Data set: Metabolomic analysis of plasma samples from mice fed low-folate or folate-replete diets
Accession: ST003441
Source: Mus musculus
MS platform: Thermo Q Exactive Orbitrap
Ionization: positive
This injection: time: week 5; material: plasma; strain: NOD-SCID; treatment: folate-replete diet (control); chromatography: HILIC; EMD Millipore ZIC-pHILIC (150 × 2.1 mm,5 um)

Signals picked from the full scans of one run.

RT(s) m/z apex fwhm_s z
798 910.328 5.2e4 12 -
799 135.097 1.7e5 11 -
799 212.087 1.0e5 11 -
799 868.681 8.5e4 10 -
799 977.015 6.4e4 9 -
799 834.599 5.9e4 7 -
799 275.091 5.2e4 10 -
800 744.630 1.2e5 23 -
800 135.109 6.6e4 10 -
800 136.107 5.1e4 47 -
801 823.014 6.9e4 12 -
804 744.679 7.6e4 9 -
806 135.143 9.0e4 24 -
809 822.856 1.2e5 11 -
809 167.034 5.4e4 21 -
810 246.181 1.1e5 19 -
811 781.811 8.8e4 6 -
812 147.106 8.9e4 7 -
812 130.081 8.7e4 12 -
815 226.086 7.1e4 24 -
815 714.724 7.1e4 7 -
816 910.393 7.0e4 8 -
817 129.102 5.5e5 23 -
817 315.187 1.5e5 16 -
817 210.109 1.3e5 23 -
817 910.195 6.5e4 17 -
817 147.066 6.0e4 12 -
817 136.100 5.3e4 13 -
818 147.107 1.2e5 18 -
818 130.081 1.0e5 21 -
818 191.103 6.8e4 13 -
818 353.147 6.3e4 11 -
819 251.135 8.2e4 21 -
821 148.110 1.4e5 22 -
821 402.164 8.3e4 22 -
821 225.090 7.0e4 11 -
821 185.069 6.3e4 18 -
821 101.107 5.8e4 18 -
821 331.165 5.4e4 16 -
822 363.046 1.1e5 27 -
